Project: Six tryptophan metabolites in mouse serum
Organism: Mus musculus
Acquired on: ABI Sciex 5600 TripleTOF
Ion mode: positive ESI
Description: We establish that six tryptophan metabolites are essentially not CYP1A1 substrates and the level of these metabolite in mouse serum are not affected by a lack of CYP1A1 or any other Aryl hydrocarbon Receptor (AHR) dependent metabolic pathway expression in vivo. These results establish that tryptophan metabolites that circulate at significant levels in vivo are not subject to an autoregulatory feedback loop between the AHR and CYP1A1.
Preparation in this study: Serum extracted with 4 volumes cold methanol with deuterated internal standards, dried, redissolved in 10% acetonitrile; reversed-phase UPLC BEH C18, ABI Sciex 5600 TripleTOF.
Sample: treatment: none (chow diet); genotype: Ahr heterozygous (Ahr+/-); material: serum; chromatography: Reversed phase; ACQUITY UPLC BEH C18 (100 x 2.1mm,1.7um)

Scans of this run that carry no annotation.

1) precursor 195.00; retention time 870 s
msms <- data.frame(mz = c(65.0373, 77.0380, 93.0353, 95.0486, 121.0281, 123.0722, 131.0838, 135.1180, 139.0362, 149.0617, 163.0728, 167.0679, 177.0936, 177.1655),
  relInt = c(15, 42, 6, 56, 87, 14, 5, 11, 13, 30, 18, 100, 9, 9))

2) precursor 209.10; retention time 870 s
msms <- data.frame(mz = c(57.0735, 71.0862, 79.0544, 81.0723, 95.0822, 107.0842, 109.0606, 109.0701, 123.0778, 135.0822, 137.0602, 149.0973, 152.0827, 160.9719, 167.1446, 191.1406),
  relInt = c(5, 9, 15, 6, 17, 5, 11, 7, 42, 4, 43, 4, 100, 9, 18, 5))

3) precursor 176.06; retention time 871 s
msms <- data.frame(mz = c(92.9002, 93.8995, 160.1143, 161.1198),
  relInt = c(25, 51, 33, 100))

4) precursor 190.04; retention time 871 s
msms <- data.frame(mz = c(190.1184),
  relInt = c(100))

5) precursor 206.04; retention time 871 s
msms <- data.frame(mz = c(73.0318, 123.0803, 124.0882),
  relInt = c(33, 100, 100))

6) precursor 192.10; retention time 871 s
msms <- data.frame(mz = c(192.1303),
  relInt = c(100))

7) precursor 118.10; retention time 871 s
msms <- data.frame(mz = c(55.9356, 58.0649, 59.0738, 59.9305, 61.9276, 72.9329, 76.9326, 89.9336),
  relInt = c(4, 100, 30, 22, 13, 5, 30, 7))

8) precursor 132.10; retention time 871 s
msms <- data.frame(mz = c(61.9254, 62.9287, 63.9257, 103.9448, 103.9555),
  relInt = c(4, 100, 7, 9, 24))

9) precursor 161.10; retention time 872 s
msms <- data.frame(mz = c(77.0352, 79.0549, 91.0558, 117.0705, 133.0628, 143.0869, 145.0744, 146.0835, 161.1027),
  relInt = c(10, 19, 26, 12, 92, 7, 20, 13, 100))

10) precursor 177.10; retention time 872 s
msms <- data.frame(mz = c(65.0405, 93.0690, 94.8982, 121.0296, 135.9258, 149.0229),
  relInt = c(5, 10, 48, 14, 31, 100))

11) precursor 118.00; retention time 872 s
msms <- data.frame(mz = c(58.0640, 59.0725, 59.9296, 61.9282, 76.9327, 98.9619),
  relInt = c(100, 27, 11, 8, 12, 5))

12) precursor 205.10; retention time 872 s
msms <- data.frame(mz = c(65.0368, 123.0791, 123.1105, 149.0239, 149.1309),
  relInt = c(5, 100, 5, 42, 11))

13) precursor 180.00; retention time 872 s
msms <- data.frame(mz = c(180.1028, 180.1664),
  relInt = c(100, 60))

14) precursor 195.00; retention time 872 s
msms <- data.frame(mz = c(65.0371, 77.0381, 79.0503, 93.0269, 95.0485, 111.0827, 121.0265, 149.0563, 163.0711, 167.0697),
  relInt = c(7, 35, 4, 7, 88, 5, 78, 44, 13, 100))

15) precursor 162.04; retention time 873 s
msms <- data.frame(mz = c(72.0442, 73.0282, 98.9618, 116.0697),
  relInt = c(5, 63, 25, 100))

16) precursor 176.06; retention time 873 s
msms <- data.frame(mz = c(176.1435),
  relInt = c(100))

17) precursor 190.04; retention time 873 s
msms <- data.frame(mz = c(190.1564),
  relInt = c(100))

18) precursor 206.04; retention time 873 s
msms <- data.frame(mz = c(97.0266, 124.0855, 127.0405),
  relInt = c(66, 100, 25))

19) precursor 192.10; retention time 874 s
msms <- data.frame(mz = c(192.1528),
  relInt = c(100))

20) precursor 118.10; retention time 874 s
msms <- data.frame(mz = c(58.0647, 59.0724, 59.9308, 71.9298, 76.9321, 89.9379),
  relInt = c(100, 37, 20, 5, 10, 11))

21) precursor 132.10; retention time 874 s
msms <- data.frame(mz = c(61.9310, 62.9285, 103.9567),
  relInt = c(9, 100, 36))

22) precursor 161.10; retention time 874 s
msms <- data.frame(mz = c(145.0744, 161.1027),
  relInt = c(47, 100))

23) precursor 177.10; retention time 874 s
msms <- data.frame(mz = c(65.0373, 77.0408, 91.0577, 94.9027, 121.0244, 149.0201),
  relInt = c(52, 100, 41, 42, 63, 78))

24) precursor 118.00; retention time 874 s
msms <- data.frame(mz = c(58.0642, 59.0715, 59.9283, 61.9293, 76.9349, 98.9584),
  relInt = c(100, 48, 9, 8, 7, 4))

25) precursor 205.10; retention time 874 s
msms <- data.frame(mz = c(121.1008, 123.0802, 149.0221),
  relInt = c(15, 100, 30))

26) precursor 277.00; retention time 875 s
msms <- data.frame(mz = c(79.0541, 95.0878, 131.0846, 258.0073),
  relInt = c(36, 100, 23, 99))

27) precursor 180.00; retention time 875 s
msms <- data.frame(mz = c(108.0773),
  relInt = c(100))

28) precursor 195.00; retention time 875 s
msms <- data.frame(mz = c(77.0398, 95.0481, 121.0289, 121.0376, 121.0635, 123.0792, 149.0586, 149.0724, 163.0741, 167.0663, 167.0740),
  relInt = c(71, 100, 52, 15, 11, 7, 21, 8, 21, 24, 52))

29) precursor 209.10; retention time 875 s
msms <- data.frame(mz = c(79.0519, 81.0681, 81.0781, 95.0874, 109.0625, 137.0624, 152.0820, 167.1389),
  relInt = c(58, 24, 5, 23, 43, 56, 100, 35))

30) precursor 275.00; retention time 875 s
msms <- data.frame(mz = c(55.0536, 171.0963, 203.1387, 205.1222, 257.1804),
  relInt = c(11, 100, 29, 15, 16))

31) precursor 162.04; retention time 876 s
msms <- data.frame(mz = c(73.0279, 116.0683),
  relInt = c(100, 29))

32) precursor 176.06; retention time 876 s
msms <- data.frame(mz = c(160.1141),
  relInt = c(100))

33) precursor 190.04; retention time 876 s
msms <- data.frame(mz = c(163.1333),
  relInt = c(100))

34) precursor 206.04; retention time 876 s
msms <- data.frame(mz = c(97.0301),
  relInt = c(100))

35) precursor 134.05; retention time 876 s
msms <- data.frame(mz = c(64.9264),
  relInt = c(100))

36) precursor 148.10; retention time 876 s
msms <- data.frame(mz = c(75.0228),
  relInt = c(100))

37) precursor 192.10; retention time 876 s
msms <- data.frame(mz = c(128.0534),
  relInt = c(100))

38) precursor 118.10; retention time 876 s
msms <- data.frame(mz = c(58.0655, 59.0720, 59.9306, 61.9281, 72.9340, 72.9412, 76.9336),
  relInt = c(100, 23, 10, 8, 4, 16, 7))

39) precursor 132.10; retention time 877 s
msms <- data.frame(mz = c(61.9264, 62.9290, 103.9561),
  relInt = c(12, 100, 16))

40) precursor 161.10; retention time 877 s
msms <- data.frame(mz = c(145.0805, 146.0809),
  relInt = c(19, 100))

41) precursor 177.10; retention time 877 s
msms <- data.frame(mz = c(65.0382, 91.0529, 121.0315, 121.1045, 149.0236),
  relInt = c(43, 51, 30, 59, 100))

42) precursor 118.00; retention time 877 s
msms <- data.frame(mz = c(58.0657, 59.0745, 59.9315, 61.9266, 76.9329),
  relInt = c(100, 24, 10, 7, 24))

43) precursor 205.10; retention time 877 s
msms <- data.frame(mz = c(123.0829, 149.0256),
  relInt = c(100, 16))

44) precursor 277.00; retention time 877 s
msms <- data.frame(mz = c(121.1045, 235.1732, 256.0256),
  relInt = c(22, 100, 10))

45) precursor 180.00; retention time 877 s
msms <- data.frame(mz = c(180.1084),
  relInt = c(100))

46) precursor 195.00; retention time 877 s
msms <- data.frame(mz = c(65.0379, 77.0374, 93.0354, 95.0488, 95.0869, 121.0300, 149.0592, 163.0704, 163.0856, 167.0714),
  relInt = c(29, 64, 15, 66, 15, 81, 39, 30, 10, 100))

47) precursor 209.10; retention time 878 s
msms <- data.frame(mz = c(83.0902),
  relInt = c(100))

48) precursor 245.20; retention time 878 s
msms <- data.frame(mz = c(227.1853),
  relInt = c(100))

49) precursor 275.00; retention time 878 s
msms <- data.frame(mz = c(149.0187, 171.1052, 257.1709),
  relInt = c(15, 49, 100))

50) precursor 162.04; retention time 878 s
msms <- data.frame(mz = c(70.0660, 70.0713, 73.0284, 98.9613, 116.0686),
  relInt = c(17, 9, 100, 9, 86))

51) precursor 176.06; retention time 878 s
msms <- data.frame(mz = c(120.0925),
  relInt = c(100))

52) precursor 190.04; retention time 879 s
msms <- data.frame(mz = c(62.9264, 148.9044),
  relInt = c(65, 100))

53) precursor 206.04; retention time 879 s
msms <- data.frame(mz = c(97.0250, 116.0465, 123.0796, 124.0852),
  relInt = c(100, 88, 46, 90))

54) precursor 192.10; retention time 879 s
msms <- data.frame(mz = c(192.1422),
  relInt = c(100))

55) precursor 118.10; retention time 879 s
msms <- data.frame(mz = c(55.9338, 58.0646, 59.0742, 59.9299, 61.9266, 61.9327, 71.9290, 72.9366, 76.9340),
  relInt = c(5, 100, 33, 18, 12, 5, 5, 14, 10))

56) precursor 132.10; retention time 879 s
msms <- data.frame(mz = c(62.9290, 103.9507),
  relInt = c(100, 13))

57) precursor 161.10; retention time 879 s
msms <- data.frame(mz = c(67.0532, 91.0545, 118.0470, 133.0642, 146.0904, 161.1011),
  relInt = c(6, 13, 30, 43, 17, 100))

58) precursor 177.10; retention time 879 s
msms <- data.frame(mz = c(59.9299, 65.0401, 79.0544, 94.9007, 115.0527, 131.0848, 135.9206, 135.9256, 149.0260, 177.1037),
  relInt = c(7, 14, 8, 27, 13, 10, 16, 7, 100, 12))

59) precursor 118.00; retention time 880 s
msms <- data.frame(mz = c(55.9361, 58.0653, 59.0710, 59.9294, 61.9258, 72.9323, 76.9329, 76.9379, 89.9373),
  relInt = c(5, 100, 27, 10, 15, 6, 7, 6, 6))

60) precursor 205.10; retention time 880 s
msms <- data.frame(mz = c(91.0605, 117.0691, 121.1016, 123.0797),
  relInt = c(8, 6, 6, 100))

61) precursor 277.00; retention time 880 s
msms <- data.frame(mz = c(57.0683, 107.0811, 181.9243, 183.1086, 189.0854, 239.9897, 240.9977, 249.0679, 256.0207, 269.0077),
  relInt = c(24, 49, 21, 64, 65, 49, 25, 100, 76, 78))

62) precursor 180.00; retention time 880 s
msms <- data.frame(mz = c(73.0270),
  relInt = c(100))

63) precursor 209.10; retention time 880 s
msms <- data.frame(mz = c(55.0565, 79.0554, 132.9051, 149.1086, 149.9121, 165.0676),
  relInt = c(16, 39, 100, 53, 80, 28))

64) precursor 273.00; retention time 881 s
msms <- data.frame(mz = c(55.0528, 57.0720, 67.0534, 105.1059, 119.0869, 120.9537, 123.0777, 128.0560, 141.0466, 143.0963, 146.9687, 147.1235, 148.9759, 163.1517, 164.8727, 185.0976, 241.1873, 255.2097),
  relInt = c(96, 35, 50, 63, 100, 67, 34, 52, 73, 37, 93, 56, 37, 39, 78, 42, 47, 73))

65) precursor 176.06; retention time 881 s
msms <- data.frame(mz = c(73.0310, 120.0814, 149.1065, 160.1156),
  relInt = c(68, 87, 48, 100))

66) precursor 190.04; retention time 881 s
msms <- data.frame(mz = c(62.9313, 67.0513, 131.8977),
  relInt = c(100, 30, 83))

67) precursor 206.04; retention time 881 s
msms <- data.frame(mz = c(123.0793),
  relInt = c(100))

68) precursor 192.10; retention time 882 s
msms <- data.frame(mz = c(91.0543, 114.9525),
  relInt = c(89, 100))

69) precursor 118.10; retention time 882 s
msms <- data.frame(mz = c(55.9336, 58.0642, 59.0730, 59.9290, 61.9279, 72.9367, 76.9325),
  relInt = c(12, 100, 27, 11, 13, 21, 47))

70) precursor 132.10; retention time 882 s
msms <- data.frame(mz = c(62.9282, 72.9328, 103.9553),
  relInt = c(100, 5, 21))

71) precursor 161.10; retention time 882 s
msms <- data.frame(mz = c(77.0375, 91.0549, 115.0546, 118.0375, 133.0648, 145.0703, 146.0832, 161.1029),
  relInt = c(19, 16, 6, 24, 9, 20, 13, 100))

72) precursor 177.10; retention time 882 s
msms <- data.frame(mz = c(65.0355, 91.0521, 93.0671, 94.8985, 121.0262, 131.0820, 135.9222, 149.0228),
  relInt = c(31, 29, 20, 80, 33, 23, 100, 84))

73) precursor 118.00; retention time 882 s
msms <- data.frame(mz = c(55.9362, 57.9365, 58.0652, 59.0718, 59.9309, 61.9266, 72.9388, 76.9326),
  relInt = c(7, 5, 100, 24, 17, 12, 8, 32))

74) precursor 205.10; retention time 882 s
msms <- data.frame(mz = c(79.0564, 105.0644, 121.0990, 123.0782, 149.0204),
  relInt = c(9, 8, 9, 100, 13))
